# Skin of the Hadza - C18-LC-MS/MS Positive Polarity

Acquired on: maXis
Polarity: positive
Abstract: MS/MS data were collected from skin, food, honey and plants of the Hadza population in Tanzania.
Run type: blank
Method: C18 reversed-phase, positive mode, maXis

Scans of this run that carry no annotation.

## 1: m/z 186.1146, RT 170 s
101.059 [55]
126.035 [54]
143.996 [100]
145.122 [60]
145.937 [66]
157.994 [57]
163.114 [69]
171.990 [66]
172.097 [60]
186.111 [62]

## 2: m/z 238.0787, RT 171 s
117.088 [68]
133.093 [100]
152.934 [68]
156.981 [91]
167.973 [75]
169.045 [88]
185.091 [77]
210.025 [71]
219.947 [77]
220.139 [86]

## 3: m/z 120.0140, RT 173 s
84.962 [91]
96.009 [87]
97.089 [78]
97.990 [67]
106.037 [100]

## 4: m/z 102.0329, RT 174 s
79.016 [31]
83.002 [7]
84.957 [6]
88.022 [100]
92.003 [2]
95.126 [5]
97.029 [32]
100.033 [10]

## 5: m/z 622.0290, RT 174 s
225.938 [42]
235.050 [41]
290.933 [39]
331.959 [66]
393.775 [34]
393.967 [33]
420.807 [38]
455.869 [38]
474.990 [34]
622.027 [100]

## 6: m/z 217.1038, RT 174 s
114.981 [27]
157.996 [21]
158.078 [19]
174.080 [21]
186.926 [23]
193.037 [20]
194.965 [22]
197.069 [24]
214.023 [23]
217.107 [100]

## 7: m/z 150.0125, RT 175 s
89.060 [70]
90.980 [76]
95.006 [81]
98.979 [55]
131.009 [100]
132.001 [82]
144.983 [58]

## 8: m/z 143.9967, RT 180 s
84.959 [100]
94.082 [4]
98.981 [13]
104.008 [35]
109.035 [43]
111.040 [36]
122.019 [50]
125.989 [64]
130.017 [43]
143.996 [9]

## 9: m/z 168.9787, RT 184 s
89.054 [43]
98.979 [43]
111.017 [37]
139.984 [45]
144.967 [100]
146.028 [40]
149.962 [38]
156.031 [45]
159.068 [39]
163.009 [48]

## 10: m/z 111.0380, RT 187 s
88.024 [100]
97.029 [47]
99.013 [71]
100.026 [33]
100.987 [32]

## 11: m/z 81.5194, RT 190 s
79.016 [100]

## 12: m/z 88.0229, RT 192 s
79.016 [100]
79.513 [48]

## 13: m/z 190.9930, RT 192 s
87.043 [19]
98.957 [20]
139.982 [37]
149.938 [21]
149.967 [33]
151.943 [22]
166.985 [24]
167.980 [100]
169.976 [22]
172.108 [21]

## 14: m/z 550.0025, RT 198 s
209.046 [51]
236.962 [52]
380.968 [51]
440.970 [55]
510.138 [54]
519.011 [100]
519.476 [55]
526.991 [51]
527.500 [63]
528.524 [51]

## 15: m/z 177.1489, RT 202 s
101.096 [100]
106.990 [18]
116.001 [18]
117.001 [18]
136.965 [20]
141.962 [20]
150.008 [20]
157.016 [32]
158.007 [33]
177.150 [17]

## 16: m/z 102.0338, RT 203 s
79.018 [100]
80.021 [18]
80.039 [25]
82.020 [18]
88.023 [83]
91.028 [17]
97.011 [14]
97.027 [39]
97.989 [18]
100.030 [18]

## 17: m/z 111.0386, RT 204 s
79.016 [50]
87.002 [37]
88.024 [53]
90.006 [46]
96.008 [69]
97.028 [100]
98.983 [38]
99.013 [90]
102.033 [41]
109.040 [69]

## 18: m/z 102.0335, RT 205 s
78.938 [16]
79.017 [57]
84.958 [12]
87.995 [14]
88.021 [100]
91.031 [8]
97.028 [79]
97.068 [6]
99.022 [18]
100.040 [21]

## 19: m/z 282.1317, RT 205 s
134.088 [100]
158.034 [95]
181.916 [77]
186.110 [76]
204.259 [77]
231.035 [76]
231.991 [92]
253.056 [98]
263.242 [100]
282.133 [77]

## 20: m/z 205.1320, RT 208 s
139.981 [41]
142.968 [44]
145.043 [44]
151.076 [39]
162.010 [50]
163.093 [38]
175.108 [48]
182.001 [45]
189.037 [39]
205.129 [100]

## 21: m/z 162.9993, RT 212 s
80.944 [92]
121.068 [36]
137.058 [36]
138.983 [38]
139.983 [100]
141.051 [53]
149.067 [35]
153.999 [68]
160.987 [36]
162.999 [41]

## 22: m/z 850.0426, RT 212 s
167.044 [47]
233.076 [45]
245.943 [39]
563.970 [44]
566.021 [48]
701.663 [41]
807.979 [46]
808.030 [51]
808.996 [43]
850.038 [100]

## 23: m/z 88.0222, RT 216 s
79.018 [37]
86.005 [43]
88.021 [100]

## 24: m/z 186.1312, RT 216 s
123.077 [14]
126.972 [17]
132.125 [14]
139.988 [15]
144.000 [20]
145.102 [16]
163.115 [100]
164.117 [25]
181.127 [21]
186.132 [33]

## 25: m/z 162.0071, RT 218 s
105.069 [19]
119.956 [17]
131.057 [18]
137.035 [21]
139.985 [100]
144.042 [24]
145.067 [21]
149.979 [18]
151.066 [42]
160.075 [18]

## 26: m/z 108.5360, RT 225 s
78.495 [44]
87.006 [38]
89.503 [38]
97.515 [30]
97.973 [4]
98.511 [100]
108.535 [53]

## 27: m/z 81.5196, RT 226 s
79.020 [100]
79.398 [13]

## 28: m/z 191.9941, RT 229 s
107.022 [16]
133.934 [15]
139.980 [27]
139.997 [14]
151.945 [12]
161.982 [18]
163.118 [15]
167.978 [100]
168.879 [14]
169.971 [14]

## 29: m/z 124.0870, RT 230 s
84.958 [20]
124.087 [100]

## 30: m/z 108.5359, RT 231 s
79.018 [58]
97.029 [26]
97.988 [42]
98.114 [21]
99.084 [22]
100.032 [59]
100.094 [12]
106.032 [100]
107.016 [56]

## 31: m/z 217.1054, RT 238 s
172.953 [16]
176.973 [17]
177.974 [14]
191.035 [13]
194.944 [15]
195.966 [19]
199.098 [17]
200.098 [15]
211.043 [20]
217.105 [100]

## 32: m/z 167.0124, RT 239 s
84.960 [32]
110.985 [27]
115.124 [21]
120.057 [39]
124.088 [58]
125.986 [100]
139.976 [23]
143.997 [77]
149.972 [37]
162.009 [44]

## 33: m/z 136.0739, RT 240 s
116.998 [34]
122.842 [4]
134.024 [39]
136.073 [100]

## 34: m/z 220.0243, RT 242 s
136.078 [31]
143.999 [43]
145.815 [39]
157.969 [32]
162.008 [65]
166.949 [41]
175.034 [37]
178.917 [32]
179.998 [32]
197.014 [100]

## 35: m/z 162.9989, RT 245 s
86.002 [64]
110.038 [50]
127.096 [49]
134.981 [47]
137.052 [51]
140.060 [100]
145.110 [55]
147.079 [50]
149.062 [53]
160.073 [69]

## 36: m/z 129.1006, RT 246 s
88.956 [100]
97.990 [84]
108.994 [10]
117.024 [63]

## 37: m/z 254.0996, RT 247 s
84.959 [42]
132.072 [51]
157.025 [38]
172.095 [100]
176.951 [55]
189.115 [38]
213.010 [41]
224.985 [42]
235.141 [48]
239.159 [39]

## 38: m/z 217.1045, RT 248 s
88.954 [44]
133.963 [24]
134.962 [30]
141.003 [32]
147.080 [33]
161.135 [26]
170.957 [32]
176.019 [34]
204.057 [40]
217.104 [100]

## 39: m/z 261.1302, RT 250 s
140.996 [24]
162.025 [27]
176.003 [28]
180.017 [28]
201.995 [27]
203.039 [100]
220.095 [43]
222.010 [25]
259.110 [29]
261.130 [77]

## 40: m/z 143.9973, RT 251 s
84.962 [100]
97.992 [32]
111.040 [55]
120.048 [40]
120.978 [27]
121.963 [30]
125.982 [29]
127.037 [43]
127.073 [48]
143.997 [46]

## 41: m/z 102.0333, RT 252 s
79.016 [85]
84.959 [49]
88.023 [100]
90.032 [4]

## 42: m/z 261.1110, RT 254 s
84.958 [14]
135.080 [14]
143.999 [14]
144.998 [15]
180.017 [15]
202.032 [16]
204.026 [13]
234.069 [15]
238.044 [20]
261.113 [100]

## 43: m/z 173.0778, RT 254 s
114.092 [100]
126.979 [30]
127.881 [3]
131.928 [20]
131.981 [41]
149.940 [28]
150.014 [37]
151.076 [29]
152.033 [28]
173.079 [84]

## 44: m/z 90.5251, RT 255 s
79.016 [32]
80.014 [22]
87.004 [33]
87.915 [19]
87.999 [21]
88.023 [100]
88.057 [30]

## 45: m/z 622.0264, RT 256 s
254.107 [19]
269.942 [25]
314.028 [25]
358.798 [23]
381.920 [27]
446.877 [23]
447.251 [24]
513.760 [23]
537.917 [21]
622.029 [100]

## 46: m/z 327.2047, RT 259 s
136.071 [15]
137.082 [16]
214.122 [100]
214.171 [15]
215.126 [18]
229.123 [14]
256.906 [16]
285.276 [14]
286.074 [17]
289.995 [22]

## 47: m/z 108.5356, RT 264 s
87.004 [89]
89.015 [95]
95.033 [100]
96.009 [65]
97.990 [41]
98.010 [82]
106.031 [75]
106.101 [58]

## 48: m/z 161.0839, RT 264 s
84.960 [98]
97.986 [77]
106.033 [100]
108.045 [98]
115.092 [74]
115.962 [74]
125.986 [84]
139.981 [87]
141.071 [77]
150.073 [79]

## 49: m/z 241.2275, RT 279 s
100.953 [31]
158.089 [29]
160.982 [37]
172.098 [36]
172.957 [34]
197.007 [47]
199.022 [27]
202.029 [29]
218.003 [31]
241.230 [100]

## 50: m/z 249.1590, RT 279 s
136.070 [100]
136.099 [38]
137.072 [40]
188.078 [28]
190.096 [29]
204.129 [35]
206.028 [46]
211.951 [29]
219.167 [32]
232.112 [31]

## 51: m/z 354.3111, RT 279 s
125.131 [59]
126.091 [62]
158.079 [55]
193.195 [61]
224.078 [83]
277.256 [60]
284.322 [61]
313.316 [57]
315.979 [69]
320.258 [100]

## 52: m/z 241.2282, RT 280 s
84.959 [41]
128.967 [36]
160.987 [33]
176.978 [35]
184.032 [41]
186.006 [33]
196.130 [41]
197.012 [45]
210.192 [47]
241.230 [100]

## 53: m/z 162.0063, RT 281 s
108.950 [64]
116.987 [52]
139.981 [100]
140.002 [68]
140.077 [24]
141.964 [31]
142.009 [9]
143.997 [62]
144.998 [55]
162.010 [53]

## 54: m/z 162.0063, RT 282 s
120.100 [55]
121.972 [33]
137.990 [49]
139.983 [51]
141.154 [5]
143.994 [100]
145.009 [67]
162.006 [47]

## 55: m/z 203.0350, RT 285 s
84.957 [59]
115.955 [59]
134.007 [59]
143.993 [100]
162.009 [86]
162.998 [56]
174.130 [52]
178.938 [61]
179.005 [67]
184.985 [57]

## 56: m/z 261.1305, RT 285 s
102.968 [25]
109.029 [32]
113.062 [24]
136.071 [25]
140.984 [23]
162.030 [26]
203.033 [40]
238.037 [33]
241.081 [36]
261.132 [100]

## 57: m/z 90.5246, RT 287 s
79.018 [95]
79.067 [13]
88.022 [100]

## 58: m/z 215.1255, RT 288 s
105.054 [100]
106.057 [42]
116.000 [47]
141.036 [43]
141.090 [42]
169.994 [49]
193.020 [46]
202.023 [41]
205.970 [46]
215.126 [43]

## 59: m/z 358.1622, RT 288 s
172.097 [19]
220.989 [18]
245.078 [100]
246.083 [31]
247.084 [19]
249.013 [19]
266.740 [18]
280.199 [23]
316.116 [20]
317.032 [18]

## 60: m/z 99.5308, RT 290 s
79.018 [56]
88.022 [80]
88.066 [8]
97.009 [36]
97.030 [100]
97.988 [41]
